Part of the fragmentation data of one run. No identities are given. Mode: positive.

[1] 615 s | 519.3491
|m/z|I(rel)|
|:---|:---|
|95.0590|6|
|113.0246|4|
|122.1010|4|
|129.0164|4|
|143.0973|4|
|177.1112|4|
|198.0623|5|
|201.0022|4|
|204.0035|4|
|205.0666|5|
|219.0488|4|
|219.9736|4|
|225.0528|4|
|228.0838|5|
|288.0407|4|
|288.0677|4|
|301.0170|4|
|324.9506|4|
|336.1641|4|
|337.1296|9|
|353.1298|4|
|361.2761|4|
|456.1656|4|
|488.1718|4|
|498.7650|4|
|517.3289|11|
|517.4716|5|
|519.3489|100|

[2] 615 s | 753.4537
|m/z|I(rel)|
|:---|:---|
|158.9821|1|
|172.1359|2|
|176.0901|1|
|195.9229|1|
|214.9552|1|
|274.2348|1|
|308.1711|1|
|309.7538|1|
|311.1057|1|
|319.2643|1|
|338.8852|1|
|347.4240|1|
|357.8153|1|
|359.0421|1|
|415.7203|1|
|478.1009|1|
|533.7067|1|
|548.4095|1|
|551.8643|1|
|553.8834|1|
|608.0955|1|
|649.3284|1|
|668.9346|1|
|687.8258|1|
|710.7164|1|
|750.6511|1|
|751.3676|2|
|753.4550|100|

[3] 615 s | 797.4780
|m/z|I(rel)|
|:---|:---|
|133.0796|3|
|147.1096|2|
|179.1030|3|
|326.0841|2|
|342.8413|2|
|393.0267|2|
|431.8543|2|
|437.9520|2|
|452.2518|2|
|483.0117|2|
|508.0991|2|
|517.8503|2|
|550.9914|2|
|551.7055|2|
|553.6121|2|
|564.3363|2|
|566.8702|2|
|609.3558|2|
|632.7009|2|
|644.3841|3|
|663.3784|2|
|731.9014|2|
|777.3909|2|
|794.9052|3|
|795.4281|3|
|795.4986|4|
|795.6175|2|
|797.4781|100|

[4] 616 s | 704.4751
|m/z|I(rel)|
|:---|:---|
|109.0744|17|
|119.0930|15|
|133.0791|100|
|135.0949|15|
|141.1541|17|
|155.0271|14|
|177.1022|59|
|178.1095|14|
|179.1083|13|
|185.1816|20|
|186.1802|22|
|205.1323|16|
|221.1262|20|
|223.1422|14|
|229.2070|17|
|265.1439|21|
|273.2269|26|
|274.2285|14|
|315.1365|14|
|415.2301|16|
|431.2514|13|
|472.6834|14|
|547.3191|17|
|568.1392|14|
|687.4507|27|
|688.4495|24|
|701.4062|24|
|704.4752|63|

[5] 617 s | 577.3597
|m/z|I(rel)|
|:---|:---|
|401.2740|1|
|425.1536|1|
|572.8680|1|
|577.3597|100|

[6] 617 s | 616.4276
|m/z|I(rel)|
|:---|:---|
|89.0622|12|
|113.0567|12|
|118.0368|12|
|132.0677|15|
|133.0433|12|
|133.0790|85|
|134.0835|25|
|141.1564|18|
|177.1024|100|
|178.1078|20|
|179.0524|13|
|185.1812|21|
|221.1250|19|
|229.2036|18|
|240.7857|12|
|273.2220|13|
|283.1565|12|
|309.1724|16|
|327.1833|19|
|335.2650|13|
|371.1993|16|
|405.2937|14|
|557.9903|13|
|599.3961|52|
|600.4200|23|
|613.3585|28|
|613.4894|13|
|616.4214|25|

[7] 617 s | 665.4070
|m/z|I(rel)|
|:---|:---|
|147.1072|2|
|183.0240|2|
|222.9136|2|
|244.9863|2|
|255.0434|2|
|265.8955|2|
|278.1162|2|
|311.2775|2|
|345.7957|2|
|373.2207|2|
|393.9467|2|
|416.2312|2|
|434.0919|2|
|439.1717|2|
|485.0759|2|
|539.9750|4|
|549.2943|2|
|557.9886|2|
|579.8112|2|
|599.2363|2|
|621.9941|48|
|622.9949|4|
|626.9791|2|
|633.3811|2|
|658.9623|2|
|663.3274|2|
|663.4021|3|
|665.4051|100|

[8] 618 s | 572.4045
|m/z|I(rel)|
|:---|:---|
|105.0557|10|
|117.0860|21|
|131.0721|13|
|133.0797|100|
|161.1095|10|
|167.0623|11|
|177.1019|77|
|179.1189|13|
|181.0475|10|
|185.1777|17|
|221.1286|10|
|229.2011|26|
|265.1470|20|
|274.2300|10|
|323.2368|14|
|365.6674|12|
|372.2613|10|
|384.8221|11|
|415.2245|18|
|416.2352|23|
|448.7080|10|
|504.7933|10|
|516.7427|11|
|555.3768|25|
|557.3806|12|
|569.3392|13|
|570.3336|14|
|572.3999|16|

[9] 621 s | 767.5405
|m/z|I(rel)|
|:---|:---|
|117.0942|2|
|133.0917|3|
|133.1201|2|
|177.1486|2|
|178.1242|3|
|322.1726|2|
|355.1692|2|
|366.9118|2|
|376.8969|2|
|380.8212|2|
|402.0728|2|
|419.2852|2|
|431.0898|2|
|435.9364|2|
|464.8946|3|
|465.2247|2|
|467.7234|2|
|504.3318|2|
|538.9039|3|
|567.1414|2|
|580.0143|2|
|601.0787|2|
|601.3043|3|
|603.3035|2|
|609.7274|2|
|654.4905|2|
|748.5630|2|
|767.5428|100|

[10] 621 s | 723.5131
|m/z|I(rel)|
|:---|:---|
|122.0685|1|
|147.1186|1|
|159.9661|1|
|163.1228|1|
|177.1221|1|
|199.2133|1|
|233.9542|1|
|243.1553|1|
|290.0055|1|
|291.0864|1|
|298.8016|1|
|349.9698|1|
|477.1467|1|
|557.2786|5|
|558.2764|1|
|567.8138|1|
|601.3627|1|
|603.3484|1|
|614.5916|1|
|630.3776|1|
|633.6359|1|
|676.8718|1|
|704.5436|1|
|720.5683|2|
|721.4379|1|
|721.4952|1|
|721.5729|2|
|723.5121|100|

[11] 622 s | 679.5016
|m/z|I(rel)|
|:---|:---|
|132.0839|1|
|141.1016|1|
|147.1293|2|
|158.0123|2|
|158.9858|1|
|173.1330|2|
|178.1335|2|
|212.9624|1|
|221.1536|2|
|223.9501|1|
|262.1154|2|
|273.2376|1|
|303.1643|2|
|304.1654|1|
|325.1646|1|
|346.1891|2|
|429.8584|1|
|434.8018|2|
|445.2765|1|
|453.9341|2|
|459.3033|2|
|481.0956|2|
|492.1636|2|
|513.2620|6|
|513.3317|2|
|578.3294|2|
|677.4330|2|
|679.5021|100|

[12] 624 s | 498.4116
|m/z|I(rel)|
|:---|:---|
|51.9899|8|
|89.0630|9|
|113.1376|6|
|133.0898|100|
|134.0912|8|
|135.0931|6|
|151.1032|6|
|155.1833|23|
|177.1181|33|
|195.1258|11|
|199.2085|19|
|221.1382|9|
|221.1656|7|
|239.1508|7|
|243.2357|9|
|254.9745|6|
|290.1194|6|
|297.1431|6|
|327.2094|25|
|357.1565|7|
|414.2303|6|
|481.3815|19|
|482.3853|15|
|495.2968|9|
|495.3360|8|
|495.7582|6|
|495.8114|7|
|496.3545|6|

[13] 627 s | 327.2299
|m/z|I(rel)|
|:---|:---|
|126.9600|10|
|135.1093|9|
|147.1111|12|
|154.9964|9|
|174.9787|9|
|175.1350|10|
|176.8690|10|
|183.0014|18|
|184.1190|9|
|184.1891|11|
|185.0831|10|
|190.8467|9|
|192.0954|10|
|200.9899|10|
|202.9561|12|
|206.9780|12|
|207.8645|12|
|209.8265|9|
|212.8636|9|
|215.8758|16|
|222.8499|10|
|234.8863|10|
|240.8181|9|
|243.0751|9|
|243.8443|9|
|309.0805|9|
|325.2070|9|
|327.2292|100|

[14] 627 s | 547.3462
|m/z|I(rel)|
|:---|:---|
|51.9325|2|
|91.0441|2|
|93.0695|2|
|143.0838|2|
|154.9617|2|
|156.0151|2|
|156.0623|3|
|175.0836|2|
|178.1083|2|
|247.1897|3|
|253.0110|2|
|255.7819|2|
|265.1521|2|
|283.2061|2|
|291.2104|3|
|308.1447|2|
|363.1235|2|
|365.1370|3|
|381.1322|13|
|382.1284|4|
|403.2249|2|
|414.3692|2|
|473.9432|2|
|489.2998|2|
|544.8834|3|
|545.2935|4|
|545.3320|3|
|547.3460|100|

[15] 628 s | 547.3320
|m/z|I(rel)|
|:---|:---|
|93.0495|3|
|133.9550|3|
|139.0171|3|
|149.1232|3|
|158.9540|3|
|161.0307|3|
|161.1139|3|
|215.1604|3|
|219.0733|3|
|241.2400|3|
|244.9247|3|
|260.8674|3|
|264.7561|3|
|299.3232|3|
|313.3812|3|
|345.2194|3|
|353.1481|3|
|380.1093|3|
|381.1178|23|
|381.2249|4|
|382.1203|6|
|385.2258|3|
|416.3584|3|
|530.2952|3|
|545.2433|6|
|545.2881|4|
|545.6147|3|
|547.3309|100|

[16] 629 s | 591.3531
|m/z|I(rel)|
|:---|:---|
|107.0765|4|
|140.0055|4|
|149.1194|6|
|237.8927|4|
|260.7737|5|
|273.0546|4|
|297.6885|4|
|301.1131|5|
|313.1894|9|
|314.1901|4|
|317.0867|3|
|323.2371|7|
|356.2852|4|
|375.8734|4|
|393.3833|4|
|409.1514|4|
|409.3029|4|
|423.1204|7|
|424.1334|4|
|424.9767|6|
|425.1429|29|
|426.1502|6|
|480.1942|4|
|491.3919|4|
|544.3248|4|
|586.2460|4|
|589.3289|7|
|591.3505|100|

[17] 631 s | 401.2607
|m/z|I(rel)|
|:---|:---|
|78.9747|11|
|96.8919|7|
|97.0955|7|
|100.9525|8|
|115.9540|24|
|126.9585|8|
|127.9840|8|
|133.9572|8|
|180.0111|7|
|229.0448|8|
|229.7764|7|
|233.0682|46|
|233.8894|6|
|247.9203|9|
|249.0652|8|
|275.0845|9|
|289.9272|7|
|290.9077|10|
|307.9531|7|
|311.2755|14|
|312.2749|9|
|331.9339|12|
|355.1728|10|
|357.9767|10|
|358.9740|8|
|399.2429|17|
|399.2792|10|
|401.2623|100|

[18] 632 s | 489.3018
|m/z|I(rel)|
|:---|:---|
|96.0914|4|
|121.9647|4|
|163.9603|5|
|168.0502|4|
|170.0478|4|
|181.9560|4|
|193.0083|5|
|211.0878|4|
|216.1427|4|
|219.9142|5|
|221.1008|4|
|261.1359|4|
|313.1475|4|
|321.1176|36|
|322.1187|7|
|337.1120|6|
|346.1910|4|
|362.1104|4|
|370.1508|4|
|371.1573|4|
|391.9198|4|
|407.9187|5|
|414.8207|4|
|419.1476|4|
|459.1467|4|
|487.2619|6|
|487.3046|9|
|489.3077|100|

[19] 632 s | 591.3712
|m/z|I(rel)|
|:---|:---|
|130.9536|4|
|131.0833|6|
|149.1221|4|
|176.0883|5|
|178.9087|5|
|199.1158|5|
|229.0869|5|
|262.0103|4|
|293.1378|5|
|303.2184|4|
|313.2442|4|
|315.2986|5|
|334.1155|4|
|338.9324|6|
|370.2043|4|
|371.2032|5|
|392.9594|4|
|404.1057|5|
|405.1213|4|
|415.8618|4|
|425.1553|33|
|426.1632|14|
|468.1390|4|
|481.2349|4|
|520.4450|5|
|589.2854|5|
|589.3735|11|
|591.3709|100|

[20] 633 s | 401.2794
|m/z|I(rel)|
|:---|:---|
|115.9600|7|
|117.9593|16|
|119.8695|5|
|124.9295|7|
|147.9513|10|
|150.0306|7|
|150.1353|5|
|155.0362|6|
|161.0130|6|
|161.9653|5|
|174.9873|5|
|178.8474|5|
|183.0050|5|
|187.1478|6|
|221.1489|5|
|233.0790|8|
|240.8546|5|
|243.0344|5|
|269.9380|6|
|296.2970|5|
|311.2871|7|
|338.9875|5|
|341.2786|6|
|375.9570|8|
|393.9688|8|
|399.2649|11|
|399.2968|16|
|401.2811|100|

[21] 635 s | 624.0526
|m/z|I(rel)|
|:---|:---|
|393.9820|5|
|413.9890|2|
|415.9847|2|
|456.0013|2|
|476.0084|3|
|478.0037|5|
|540.0217|14|
|558.0321|4|
|621.4335|2|
|622.0491|100|
|624.0532|3|

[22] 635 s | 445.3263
|m/z|I(rel)|
|:---|:---|
|53.0015|4|
|109.0653|4|
|154.9962|4|
|158.9761|5|
|159.9953|5|
|160.9724|5|
|179.8858|4|
|189.0269|4|
|191.0433|4|
|196.0293|4|
|227.1198|4|
|276.2576|4|
|277.0809|8|
|277.1161|16|
|280.3065|4|
|293.1109|4|
|298.1130|4|
|310.1311|5|
|342.9525|4|
|345.2535|4|
|370.0997|4|
|372.2635|6|
|399.1898|4|
|400.4100|4|
|407.1565|5|
|443.3095|16|
|443.3467|21|
|445.3258|100|

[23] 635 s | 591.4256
|m/z|I(rel)|
|:---|:---|
|111.0464|4|
|119.0862|5|
|130.1000|4|
|131.0768|4|
|168.1812|4|
|176.9783|4|
|192.9687|5|
|206.0140|4|
|235.7807|4|
|239.9563|5|
|291.2373|4|
|310.2887|4|
|315.1537|4|
|327.2091|6|
|331.7876|5|
|351.2295|4|
|425.1933|20|
|426.1950|6|
|434.9383|5|
|445.2006|4|
|451.5311|4|
|471.1878|4|
|475.0403|4|
|494.4141|4|
|529.6744|4|
|588.5781|5|
|589.4032|4|
|591.4255|100|

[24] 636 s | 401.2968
|m/z|I(rel)|
|:---|:---|
|102.0786|6|
|115.0381|6|
|115.9686|14|
|117.9642|27|
|137.1043|6|
|157.0215|6|
|159.9770|6|
|172.1410|11|
|194.1597|7|
|211.9267|9|
|215.0256|7|
|233.0870|10|
|235.0933|6|
|247.9309|7|
|249.0803|9|
|251.0928|6|
|265.9469|6|
|269.9540|6|
|275.1189|8|
|283.2731|8|
|294.8020|6|
|296.2984|6|
|319.9840|6|
|375.2054|7|
|399.2446|8|
|399.2882|23|
|399.3136|38|
|401.2980|100|

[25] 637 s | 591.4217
|m/z|I(rel)|
|:---|:---|
|137.9739|5|
|155.0400|7|
|156.0739|4|
|170.0053|5|
|201.1715|5|
|274.9067|5|
|277.0300|5|
|282.1395|4|
|301.1490|5|
|322.1853|6|
|335.1874|5|
|345.9910|5|
|351.2654|5|
|353.0071|5|
|363.3260|5|
|375.1785|5|
|385.7322|5|
|397.8427|5|
|401.1562|5|
|415.3215|6|
|425.1931|46|
|426.1977|5|
|427.2554|4|
|453.1186|6|
|464.7868|5|
|589.4119|9|
|589.4570|7|
|591.4230|100|

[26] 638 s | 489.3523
|m/z|I(rel)|
|:---|:---|
|102.0708|6|
|144.0853|6|
|149.1423|7|
|154.9710|6|
|162.9071|6|
|165.1015|11|
|171.0622|8|
|256.0694|7|
|273.1271|8|
|308.1556|11|
|321.1421|25|
|323.0001|7|
|327.2441|6|
|328.2515|7|
|337.1391|9|
|351.2621|15|
|351.3180|6|
|363.1904|6|
|389.1959|6|
|390.4165|6|
|393.6675|7|
|405.0924|6|
|434.3696|6|
|446.7274|7|
|486.2872|6|
|487.3313|8|
|487.3777|10|
|489.3524|100|

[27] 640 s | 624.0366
|m/z|I(rel)|
|:---|:---|
|393.9733|4|
|413.9758|2|
|415.9732|2|
|455.9890|3|
|475.9938|4|
|477.9929|6|
|540.0087|14|
|541.0101|2|
|558.0197|5|
|621.4230|2|
|622.0331|100|
|624.0380|3|

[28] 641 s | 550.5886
|m/z|I(rel)|
|:---|:---|
|107.0812|3|
|135.1087|3|
|149.1279|2|
|165.1264|2|
|174.9805|2|
|177.1008|4|
|204.9991|4|
|242.9221|2|
|265.2738|3|
|273.1006|3|
|296.3068|2|
|298.3287|5|
|342.0723|2|
|369.1572|3|
|381.1273|35|
|382.1311|5|
|383.1309|7|
|409.1761|4|
|432.3618|2|
|485.1186|3|
|493.9713|3|
|543.2533|2|
|547.2546|3|
|547.3468|18|
|548.3478|20|
|548.4556|3|
|548.5670|4|
|550.5905|100|

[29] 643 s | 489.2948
|m/z|I(rel)|
|:---|:---|
|106.0676|5|
|146.0608|6|
|149.9272|5|
|151.0245|6|
|168.0325|6|
|181.9366|9|
|184.8689|7|
|189.0398|7|
|209.7957|5|
|219.9640|5|
|220.9881|5|
|292.1094|5|
|302.1205|5|
|314.1858|5|
|320.2004|5|
|320.2502|5|
|321.1054|9|
|321.2022|5|
|323.0950|5|
|336.0891|5|
|337.0976|12|
|351.2176|6|
|403.8065|5|
|415.3232|5|
|446.2098|5|
|487.2761|14|
|487.3161|8|
|489.2963|100|

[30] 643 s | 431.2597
|m/z|I(rel)|
|:---|:---|
|125.9713|8|
|134.9768|8|
|148.9650|7|
|155.1388|8|
|155.9743|7|
|158.0540|7|
|160.0871|9|
|210.1730|7|
|215.8795|8|
|219.0246|8|
|222.9100|8|
|249.0528|14|
|257.1671|7|
|277.0869|9|
|279.2462|7|
|284.3078|8|
|287.1435|8|
|293.0733|8|
|297.2240|7|
|309.1153|8|
|311.2730|9|
|315.0143|7|
|327.1917|8|
|330.2117|8|
|360.7888|8|
|400.1481|8|
|429.2431|28|
|431.2583|100|

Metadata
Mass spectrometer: maXis
Sample: method: organic extract, maXis; run type: blank
Study: Human dataset
Repository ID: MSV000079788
